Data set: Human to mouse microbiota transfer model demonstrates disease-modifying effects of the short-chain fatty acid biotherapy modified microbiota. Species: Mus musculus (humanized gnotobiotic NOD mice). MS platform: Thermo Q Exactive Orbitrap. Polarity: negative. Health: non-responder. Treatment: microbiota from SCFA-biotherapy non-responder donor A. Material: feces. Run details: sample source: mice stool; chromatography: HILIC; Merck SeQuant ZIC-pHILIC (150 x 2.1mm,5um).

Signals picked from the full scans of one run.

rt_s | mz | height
916 | 171.0062 | 3.4e5
916 | 178.0720 | 2.8e5
916 | 190.0508 | 2.8e5
916 | 318.0819 | 2.7e5
917 | 115.0035 | 7.6e5
917 | 190.0719 | 5.2e5
917 | 345.1787 | 3.3e5
917 | 416.1863 | 3.0e5
917 | 474.1462 | 2.4e5
917 | 229.0464 | 3.1e5
918 | 217.0827 | 2.0e6
918 | 305.1352 | 1.8e6
918 | 169.9859 | 5.4e5
918 | 282.0646 | 3.1e5
918 | 114.0195 | 3.1e5
918 | 187.0246 | 2.9e5
918 | 279.0172 | 2.4e5
919 | 159.0297 | 1.4e6
919 | 289.1404 | 8.3e5
919 | 253.0930 | 4.3e5
919 | 275.0766 | 3.6e5
919 | 266.0769 | 2.8e5
919 | 398.1924 | 2.4e5
920 | 246.0440 | 8.5e5
920 | 189.0404 | 4.4e5
920 | 408.0957 | 3.8e5
920 | 157.0140 | 3.7e5
920 | 284.0443 | 2.8e5
920 | 606.1878 | 2.6e5
921 | 218.0126 | 2.1e6
921 | 160.0614 | 8.2e5
921 | 336.0933 | 7.4e5
921 | 126.0196 | 2.5e5
921 | 306.1384 | 2.4e5
922 | 259.0457 | 1.5e6
922 | 132.0665 | 3.0e5
922 | 281.0335 | 2.8e5
922 | 551.2570 | 2.7e5
923 | 264.0723 | 1.9e6
923 | 230.0303 | 9.4e5
923 | 137.0535 | 7.1e5
923 | 430.1575 | 4.7e5
923 | 115.0399 | 3.5e5
923 | 323.0276 | 2.9e5
924 | 264.1087 | 2.3e6
924 | 102.0559 | 1.0e6
924 | 432.1979 | 5.2e5
924 | 198.0406 | 4.0e5
924 | 232.0825 | 3.4e5
924 | 329.1102 | 2.8e5
924 | 131.0460 | 2.8e5
924 | 384.1888 | 2.7e5
925 | 243.0508 | 2.0e6
925 | 90.9712 | 1.3e6
925 | 301.0784 | 6.4e5
925 | 377.1557 | 3.4e5
925 | 387.0915 | 2.9e5
926 | 224.0233 | 1.1e6
926 | 307.1513 | 3.7e5
926 | 369.1294 | 3.1e5
926 | 331.1629 | 3.0e5
926 | 122.0247 | 2.9e5
927 | 491.2659 | 5.5e5
927 | 479.1987 | 3.6e5
927 | 265.1119 | 2.9e5
928 | 253.0567 | 4.0e5
928 | 273.1582 | 2.4e5
928 | 206.9967 | 7.9e5
928 | 166.0144 | 7.8e5
928 | 293.0994 | 6.5e5
928 | 445.1931 | 4.1e5
929 | 260.0886 | 1.4e6
929 | 214.0486 | 9.8e5
929 | 244.0453 | 9.2e5
929 | 182.0457 | 6.5e5
929 | 319.0964 | 5.7e5
930 | 274.1045 | 1.0e6
930 | 103.0399 | 2.3e5
931 | 366.0497 | 7.2e5
931 | 246.1457 | 6.7e5
931 | 274.1515 | 4.4e5
931 | 356.0994 | 3.1e5
931 | 146.0821 | 3.1e5
931 | 274.0557 | 3.0e5
932 | 263.0757 | 3.3e5
932 | 258.0384 | 2.7e5
932 | 208.0284 | 2.6e5
933 | 165.0555 | 1.3e6
933 | 319.1145 | 1.3e6
933 | 252.0545 | 9.4e5
933 | 242.0779 | 3.1e5
933 | 375.1522 | 2.6e5
934 | 275.1246 | 1.4e6
934 | 304.0884 | 3.9e5
934 | 338.0914 | 2.9e5
935 | 402.1033 | 6.4e5
935 | 272.0768 | 3.8e5
935 | 237.0072 | 2.9e5
935 | 459.1722 | 2.9e5
935 | 279.0490 | 2.9e5
